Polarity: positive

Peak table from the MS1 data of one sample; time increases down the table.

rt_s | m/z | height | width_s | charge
991 | 507.431 | 1.6e1 | 8 | -
991 | 624.574 | 5.6e1 | 5 | -
991 | 700.598 | 3.6e1 | 7 | -
991 | 143.958 | 1.8e1 | 4 | -
991 | 762.695 | 1.6e1 | 7 | -
992 | 554.519 | 5.6e1 | 7 | -
992 | 581.532 | 4.9e1 | 11 | -
992 | 591.508 | 4.9e1 | 11 | -
992 | 692.628 | 4.8e1 | 12 | -
992 | 647.577 | 3.5e1 | 6 | -
992 | 675.595 | 3.2e1 | 4 | -
992 | 504.419 | 1.3e1 | 6 | -
992 | 604.531 | 6.7e1 | 9 | -
992 | 550.492 | 5.6e1 | 5 | -
992 | 632.568 | 5.6e1 | 4 | -
992 | 633.559 | 4.5e1 | 10 | -
993 | 630.549 | 5.6e1 | 5 | -
993 | 678.627 | 4.8e1 | 5 | -
993 | 526.489 | 4.5e1 | 8 | -
993 | 574.494 | 3.7e1 | 6 | -
993 | 643.529 | 3.0e1 | 5 | -
993 | 471.298 | 2.7e1 | 4 | -
993 | 518.439 | 2.0e1 | 6 | -
993 | 250.169 | 1.7e1 | 6 | -
993 | 560.480 | 3.7e1 | 9 | -
993 | 686.597 | 3.6e1 | 8 | -
993 | 508.450 | 3.1e1 | 10 | -
993 | 498.475 | 2.1e1 | 3 | -
993 | 170.095 | 1.6e1 | 4 | -
994 | 603.515 | 3.6e1 | 3 | -
994 | 158.962 | 2.8e1 | 17 | -
994 | 494.434 | 2.6e1 | 5 | -
994 | 182.192 | 1.8e1 | 4 | -
994 | 217.095 | 1.6e1 | 8 | -
994 | 636.584 | 6.9e1 | 8 | -
994 | 568.528 | 6.4e1 | 6 | -
994 | 129.992 | 3.3e1 | 5 | -
994 | 653.604 | 3.2e1 | 4 | -
994 | 512.481 | 3.2e1 | 7 | -
994 | 304.964 | 2.2e1 | 7 | -
994 | 517.395 | 1.4e1 | 7 | -
995 | 602.515 | 5.4e1 | 10 | -
995 | 617.517 | 4.0e1 | 6 | -
995 | 694.656 | 3.4e1 | 4 | -
995 | 597.564 | 2.9e1 | 4 | -
995 | 729.646 | 1.6e1 | 9 | -
995 | 609.560 | 4.9e1 | 6 | -
995 | 661.586 | 3.6e1 | 10 | -
995 | 659.557 | 3.4e1 | 3 | -
995 | 563.487 | 3.4e1 | 7 | -
995 | 673.576 | 3.1e1 | 7 | -
995 | 537.464 | 3.0e1 | 7 | -
995 | 639.608 | 2.7e1 | 7 | -
995 | 555.524 | 2.1e1 | 8 | -
995 | 625.496 | 1.9e1 | 5 | -
995 | 748.679 | 1.6e1 | 5 | -
996 | 648.591 | 7.5e1 | 16 | -
996 | 607.546 | 6.0e1 | 21 | -
996 | 579.513 | 4.9e1 | 3 | -
996 | 619.542 | 4.9e1 | 4 | -
996 | 658.566 | 4.8e1 | 9 | -
996 | 565.503 | 3.8e1 | 10 | -
996 | 670.573 | 3.6e1 | 4 | -
996 | 553.510 | 3.6e1 | 7 | -
996 | 430.880 | 2.0e1 | 5 | -
996 | 590.512 | 6.7e1 | 4 | -
996 | 644.547 | 5.7e1 | 13 | -
996 | 536.478 | 4.7e1 | 3 | -
996 | 635.572 | 4.6e1 | 20 | -
996 | 495.433 | 1.4e1 | 5 | -
996 | 186.147 | 1.4e1 | 3 | -
997 | 616.527 | 5.6e1 | 5 | -
997 | 554.523 | 5.3e1 | 8 | -
997 | 637.590 | 4.0e1 | 6 | -
997 | 716.627 | 3.2e1 | 3 | -
997 | 547.453 | 2.7e1 | 2 | -
997 | 497.442 | 1.7e1 | 4 | -
997 | 606.541 | 7.6e1 | 4 | -
997 | 604.524 | 7.0e1 | 4 | -
997 | 660.579 | 6.6e1 | 9 | -
997 | 662.597 | 6.0e1 | 6 | -
997 | 595.559 | 4.8e1 | 3 | -
997 | 702.619 | 4.2e1 | 11 | -
997 | 586.494 | 4.0e1 | 11 | -
997 | 642.538 | 3.6e1 | 5 | -
997 | 559.457 | 3.1e1 | 4 | -
997 | 539.490 | 3.0e1 | 9 | -
997 | 587.489 | 2.6e1 | 4 | -
997 | 570.433 | 2.2e1 | 6 | -
997 | 338.326 | 2.1e1 | 6 | -
997 | 531.422 | 1.9e1 | 4 | -
997 | 575.355 | 1.2e1 | 7 | -
998 | 688.600 | 3.6e1 | 5 | -
998 | 545.430 | 2.6e1 | 8 | -
998 | 527.492 | 2.0e1 | 4 | -
999 | 627.501 | 2.3e1 | 5 | -
999 | 542.520 | 2.0e1 | 7 | -
999 | 566.515 | 6.8e1 | 6 | -
999 | 649.598 | 3.8e1 | 7 | -
999 | 273.161 | 3.7e1 | 8 | -
1000 | 646.563 | 5.0e1 | 4 | -
1000 | 536.485 | 4.7e1 | 5 | 1
1000 | 672.575 | 3.8e1 | 4 | -
1000 | 522.461 | 3.6e1 | 3 | -
1000 | 520.441 | 3.0e1 | 4 | -
1000 | 586.479 | 2.9e1 | 3 | -
1000 | 494.436 | 2.2e1 | 4 | -
1000 | 742.645 | 2.1e1 | 8 | -
1000 | 748.663 | 2.0e1 | 5 | -
1000 | 591.520 | 4.8e1 | 4 | -
1000 | 690.623 | 4.3e1 | 4 | -
1000 | 657.558 | 3.0e1 | 6 | -
1000 | 182.187 | 2.7e1 | 5 | -
1000 | 621.374 | 2.0e1 | 5 | -
1000 | 530.418 | 1.8e1 | 5 | -
1001 | 561.461 | 2.8e1 | 3 | -
1001 | 598.559 | 2.5e1 | 5 | -
1001 | 610.135 | 2.0e1 | 5 | -
1001 | 571.428 | 1.9e1 | 4 | -
1001 | 394.282 | 7.3e1 | 5 | -
1001 | 664.608 | 5.4e1 | 12 | -
1001 | 658.560 | 5.3e1 | 7 | 1
1001 | 550.487 | 5.2e1 | 3 | -
1001 | 628.528 | 4.3e1 | 7 | -
1001 | 647.571 | 3.7e1 | 9 | -
1002 | 526.480 | 4.1e1 | 3 | -
1002 | 535.452 | 2.5e1 | 3 | -
1002 | 493.415 | 1.9e1 | 4 | -
1002 | 593.531 | 5.6e1 | 29 | -
1002 | 572.472 | 2.6e1 | 4 | -
1002 | 511.477 | 1.8e1 | 4 | -
1002 | 217.101 | 1.4e1 | 3 | -
1003 | 660.581 | 5.7e1 | 7 | -
1003 | 666.615 | 4.6e1 | 4 | -
1003 | 631.540 | 3.9e1 | 7 | -
1003 | 471.297 | 2.5e1 | 4 | -
1003 | 304.961 | 1.8e1 | 4 | -
1003 | 500.487 | 1.6e1 | 5 | -
1003 | 620.565 | 7.5e1 | 8 | -
1003 | 650.603 | 5.9e1 | 7 | -
1003 | 588.509 | 4.4e1 | 5 | -
1003 | 706.645 | 3.2e1 | 3 | -
1003 | 573.466 | 3.1e1 | 11 | -
1003 | 645.548 | 3.1e1 | 6 | -
1003 | 611.597 | 2.8e1 | 5 | -
1003 | 215.120 | 2.6e1 | 2 | -
1003 | 547.462 | 2.6e1 | 5 | -
1003 | 701.638 | 2.2e1 | 6 | -
1004 | 581.537 | 4.6e1 | 8 | -
1004 | 537.479 | 3.4e1 | 10 | -
1004 | 587.482 | 2.7e1 | 3 | -
1004 | 724.634 | 2.3e1 | 6 | -
1004 | 478.401 | 1.3e1 | 4 | -
1004 | 692.649 | 4.3e1 | 4 | -
1004 | 567.517 | 4.3e1 | 7 | -
1004 | 575.470 | 3.2e1 | 6 | -
1004 | 469.894 | 1.9e1 | 8 | -
1005 | 582.546 | 6.6e1 | 9 | -
1005 | 536.478 | 4.7e1 | 7 | -
1005 | 643.546 | 4.4e1 | 4 | -
1005 | 597.574 | 3.1e1 | 8 | -
1005 | 691.631 | 2.8e1 | 7 | -
1005 | 683.570 | 2.4e1 | 5 | -
1005 | 430.891 | 2.3e1 | 8 | -
1005 | 576.499 | 6.7e1 | 31 | -
1005 | 590.524 | 6.7e1 | 9 | -
1005 | 644.547 | 5.3e1 | 3 | -
1005 | 603.508 | 4.9e1 | 4 | -
1005 | 640.572 | 4.1e1 | 3 | -
1005 | 670.572 | 3.6e1 | 9 | -
1005 | 677.604 | 2.6e1 | 6 | -
1006 | 662.598 | 6.3e1 | 13 | -
1006 | 621.562 | 4.4e1 | 5 | -
1006 | 659.563 | 3.4e1 | 5 | -
1006 | 698.603 | 3.3e1 | 15 | -
1006 | 229.138 | 3.3e1 | 9 | -
1006 | 102.132 | 3.2e1 | 35 | -
1006 | 512.482 | 3.1e1 | 3 | -
1006 | 484.441 | 1.8e1 | 5 | -
1006 | 609.554 | 4.5e1 | 7 | -
1006 | 605.524 | 4.3e1 | 6 | -
1006 | 600.494 | 3.8e1 | 6 | -
1006 | 551.494 | 3.2e1 | 10 | -
1006 | 625.589 | 2.5e1 | 2 | -
1006 | 541.390 | 1.4e1 | 8 | -
1007 | 619.550 | 5.5e1 | 4 | -
1007 | 623.567 | 5.4e1 | 4 | -
1007 | 524.484 | 4.3e1 | 12 | -
1007 | 217.096 | 2.1e1 | 7 | -
1007 | 486.466 | 1.5e1 | 4 | -
1007 | 708.651 | 3.2e1 | 3 | -
1007 | 561.463 | 3.0e1 | 4 | -
1007 | 684.579 | 2.9e1 | 11 | -
1007 | 734.643 | 2.7e1 | 6 | -
1007 | 611.574 | 2.7e1 | 3 | -
1008 | 538.125 | 4.5e1 | 5 | -
1008 | 441.287 | 4.4e1 | 5 | -
1008 | 549.468 | 3.2e1 | 8 | -
1008 | 506.433 | 2.6e1 | 9 | -
1008 | 136.021 | 1.3e1 | 2 | -
1008 | 566.524 | 7.6e1 | 9 | -
1008 | 541.089 | 5.1e1 | 6 | -
1008 | 656.557 | 3.7e1 | 3 | -
1008 | 215.115 | 3.4e1 | 4 | -
1008 | 543.080 | 2.3e1 | 4 | -
1008 | 487.337 | 2.0e1 | 11 | -
1009 | 622.580 | 7.4e1 | 8 | -
1009 | 562.486 | 5.5e1 | 21 | -
1009 | 658.568 | 5.0e1 | 4 | -
1009 | 595.542 | 4.4e1 | 9 | -
1009 | 675.582 | 3.5e1 | 5 | -
1009 | 498.471 | 2.5e1 | 5 | -
1009 | 392.266 | 2.3e1 | 5 | -
1009 | 744.648 | 2.2e1 | 6 | -
1009 | 481.415 | 1.2e1 | 6 | -
1009 | 554.526 | 5.8e1 | 8 | -
1009 | 644.559 | 5.3e1 | 7 | -
1009 | 540.500 | 4.9e1 | 3 | 1
1009 | 598.491 | 3.3e1 | 7 | -
1009 | 687.570 | 3.0e1 | 5 | -
1009 | 496.446 | 2.5e1 | 6 | -
1009 | 626.592 | 2.5e1 | 8 | -
1010 | 688.605 | 4.6e1 | 7 | -
1010 | 605.534 | 4.2e1 | 3 | -
1010 | 215.124 | 2.3e1 | 3 | -
1010 | 582.552 | 6.6e1 | 15 | -
1010 | 616.520 | 5.7e1 | 4 | -
1010 | 441.280 | 4.3e1 | 4 | -
1010 | 652.628 | 4.0e1 | 6 | -
1010 | 560.483 | 3.7e1 | 5 | -
1010 | 546.462 | 2.7e1 | 6 | -
1010 | 729.616 | 2.3e1 | 7 | -
1011 | 566.520 | 7.0e1 | 13 | -
1011 | 700.604 | 3.2e1 | 7 | -
1011 | 598.581 | 2.6e1 | 5 | -
1011 | 147.936 | 1.3e1 | 6 | -
1011 | 548.473 | 5.4e1 | 16 | -
1011 | 609.560 | 4.4e1 | 2 | -
1011 | 522.458 | 3.6e1 | 6 | -
1012 | 656.552 | 4.6e1 | 8 | -
1012 | 553.504 | 3.9e1 | 7 | -
1012 | 601.496 | 3.4e1 | 12 | -
1012 | 506.430 | 1.9e1 | 4 | -
1012 | 265.954 | 5.8e1 | 18 | -
1012 | 607.547 | 5.5e1 | 6 | -
1012 | 661.574 | 4.4e1 | 4 | -
1012 | 391.257 | 4.2e1 | 5 | -
1012 | 567.513 | 3.7e1 | 3 | -
1012 | 657.544 | 3.7e1 | 8 | -
1012 | 182.188 | 3.2e1 | 15 | -
1012 | 149.024 | 2.1e1 | 9 | -
1012 | 699.608 | 1.9e1 | 4 | -
1012 | 545.440 | 1.6e1 | 4 | -
1013 | 619.538 | 5.1e1 | 4 | -
1013 | 534.459 | 3.8e1 | 27 | -
1013 | 694.633 | 3.8e1 | 4 | -
1013 | 532.436 | 3.4e1 | 5 | -
1013 | 671.564 | 2.5e1 | 6 | -
1013 | 259.143 | 1.8e1 | 3 | -
1013 | 726.618 | 1.7e1 | 7 | -
1013 | 672.583 | 4.9e1 | 16 | -
1013 | 623.569 | 4.4e1 | 5 | -
1013 | 549.476 | 3.5e1 | 8 | -
1013 | 510.463 | 3.2e1 | 9 | -
1013 | 480.412 | 2.1e1 | 3 | -
1013 | 748.598 | 1.6e1 | 5 | -
1014 | 552.511 | 6.4e1 | 17 | -
1014 | 676.618 | 4.9e1 | 4 | -
1014 | 614.510 | 4.4e1 | 12 | -
1014 | 600.498 | 4.3e1 | 8 | -
1014 | 273.156 | 4.3e1 | 9 | -
1014 | 215.120 | 3.5e1 | 6 | -
1014 | 664.609 | 6.8e1 | 7 | -
1014 | 646.573 | 6.6e1 | 11 | -
1014 | 638.598 | 5.5e1 | 4 | -
1014 | 602.511 | 5.3e1 | 14 | -
1014 | 603.515 | 4.6e1 | 4 | -
1014 | 575.474 | 3.6e1 | 5 | -
1014 | 533.432 | 3.2e1 | 3 | -
1014 | 442.290 | 1.6e1 | 6 | -
1014 | 697.582 | 1.6e1 | 6 | -
1015 | 660.589 | 5.6e1 | 6 | -
1015 | 696.603 | 3.3e1 | 5 | -
1015 | 669.564 | 2.3e1 | 6 | -
1015 | 102.094 | 1.9e1 | 6 | -
1015 | 538.496 | 5.8e1 | 20 | -
1015 | 630.543 | 5.7e1 | 9 | -
1015 | 716.630 | 4.8e1 | 4 | -
1015 | 633.560 | 4.5e1 | 6 | -
1015 | 577.494 | 4.4e1 | 6 | -
1015 | 642.532 | 3.3e1 | 6 | -
1015 | 427.264 | 3.0e1 | 3 | -
1015 | 587.474 | 2.8e1 | 6 | -
1015 | 546.469 | 2.5e1 | 2 | -
1015 | 103.960 | 1.6e1 | 9 | -
1016 | 565.495 | 4.1e1 | 11 | -
1016 | 508.446 | 2.9e1 | 3 | -
1016 | 124.090 | 1.3e1 | 8 | -
1016 | 540.514 | 5.7e1 | 6 | 1
1016 | 595.557 | 5.3e1 | 4 | -
1016 | 635.565 | 4.5e1 | 6 | -
1016 | 702.624 | 4.0e1 | 5 | -
1017 | 674.595 | 5.4e1 | 4 | -
1017 | 441.279 | 4.6e1 | 5 | -
1017 | 714.610 | 3.4e1 | 9 | -
1017 | 655.533 | 3.3e1 | 9 | -
1017 | 597.575 | 2.4e1 | 3 | -
1017 | 542.526 | 2.3e1 | 4 | -
1017 | 562.489 | 4.4e1 | 5 | -
1017 | 647.572 | 3.3e1 | 4 | -
1017 | 669.549 | 3.1e1 | 5 | -
1017 | 659.559 | 2.8e1 | 4 | -
1017 | 535.468 | 2.1e1 | 3 | -
1017 | 401.912 | 2.1e1 | 9 | -
1017 | 625.493 | 1.8e1 | 5 | -
1018 | 627.507 | 2.6e1 | 4 | -
1018 | 821.468 | 2.2e1 | 4 | -
1018 | 569.423 | 1.9e1 | 6 | -
1018 | 504.401 | 1.4e1 | 5 | -
1018 | 629.518 | 4.1e1 | 4 | -
1018 | 278.195 | 3.6e1 | 3 | -
1019 | 617.518 | 4.8e1 | 4 | -
1019 | 663.593 | 2.5e1 | 3 | -
1019 | 173.130 | 2.2e1 | 6 | -
1019 | 487.343 | 2.0e1 | 4 | -
1019 | 667.517 | 2.2e1 | 4 | -
1020 | 226.175 | 7.8e1 | 5 | -
1020 | 376.297 | 7.1e1 | 4 | -
1020 | 229.196 | 5.4e1 | 5 | -
1020 | 268.255 | 4.7e1 | 4 | -
1020 | 175.145 | 4.2e1 | 5 | -
1020 | 254.238 | 3.8e1 | 4 | -
1020 | 615.500 | 3.4e1 | 5 | -
1020 | 191.144 | 1.8e1 | 4 | -
1020 | 543.408 | 1.5e1 | 6 | -
1020 | 282.267 | 5.3e1 | 4 | -
1020 | 336.307 | 3.0e1 | 4 | -
1020 | 390.281 | 3.0e1 | 4 | -
1021 | 193.154 | 6.2e1 | 4 | -
1021 | 211.167 | 4.5e1 | 3 | -
1021 | 209.153 | 4.3e1 | 3 | -
1021 | 342.173 | 3.9e1 | 4 | -
1021 | 611.480 | 2.4e1 | 7 | -
1021 | 650.604 | 7.6e1 | 12 | -
1022 | 730.664 | 2.4e1 | 5 | -
1022 | 614.512 | 4.6e1 | 4 | -
1022 | 792.532 | 3.8e1 | 9 | -
1022 | 584.556 | 3.2e1 | 8 | -
1022 | 770.557 | 1.8e1 | 5 | -
1022 | 778.645 | 1.7e1 | 9 | -
1023 | 413.241 | 6.9e1 | 5 | -
1023 | 704.646 | 4.9e1 | 4 | -
1023 | 716.643 | 3.3e1 | 4 | -
1023 | 552.502 | 7.9e1 | 4 | 1
1023 | 568.520 | 5.5e1 | 5 | -
1023 | 525.484 | 2.6e1 | 5 | -
1024 | 562.480 | 6.0e1 | 5 | -
1024 | 672.576 | 5.5e1 | 5 | -
1024 | 567.528 | 4.8e1 | 4 | -
1024 | 487.334 | 3.5e1 | 3 | -
1024 | 653.623 | 2.9e1 | 5 | -
1024 | 559.448 | 2.4e1 | 4 | -
1024 | 550.493 | 7.4e1 | 6 | -
1024 | 548.479 | 5.8e1 | 6 | -
1024 | 702.634 | 4.8e1 | 5 | -
1024 | 549.471 | 4.4e1 | 7 | -
1024 | 601.489 | 4.1e1 | 9 | -
1024 | 593.366 | 4.0e1 | 5 | -
1024 | 535.464 | 3.9e1 | 7 | -
1024 | 731.660 | 2.8e1 | 6 | -
1024 | 766.675 | 2.3e1 | 3 | -
1024 | 505.424 | 1.6e1 | 5 | -
1024 | 103.960 | 1.4e1 | 4 | -
1025 | 605.525 | 6.0e1 | 9 | -
1025 | 623.581 | 5.8e1 | 7 | -
1025 | 625.581 | 4.7e1 | 6 | -
1025 | 577.498 | 4.2e1 | 5 | -
1025 | 512.483 | 4.2e1 | 4 | -
1025 | 532.440 | 3.0e1 | 3 | -
1025 | 493.422 | 1.9e1 | 4 | -
1025 | 574.489 | 5.5e1 | 10 | -
1025 | 615.507 | 3.9e1 | 4 | -
1025 | 710.612 | 3.8e1 | 6 | -
1025 | 643.533 | 3.3e1 | 5 | -
1025 | 687.594 | 3.0e1 | 6 | -
1025 | 368.372 | 2.9e1 | 5 | -
1025 | 146.983 | 2.8e1 | 8 | -
1025 | 494.424 | 2.5e1 | 3 | -
1026 | 660.586 | 7.9e1 | 9 | -
1026 | 607.548 | 6.8e1 | 8 | -
1026 | 747.455 | 6.1e1 | 3 | 1
1026 | 512.476 | 4.3e1 | 7 | -
1026 | 508.448 | 3.4e1 | 6 | -
1026 | 732.639 | 3.4e1 | 4 | -
1026 | 368.364 | 3.3e1 | 6 | -
1026 | 506.437 | 2.2e1 | 8 | -
1026 | 498.861 | 1.9e1 | 5 | -
1026 | 566.858 | 1.8e1 | 5 | -
1026 | 538.497 | 7.4e1 | 4 | -
1026 | 607.538 | 7.1e1 | 7 | -
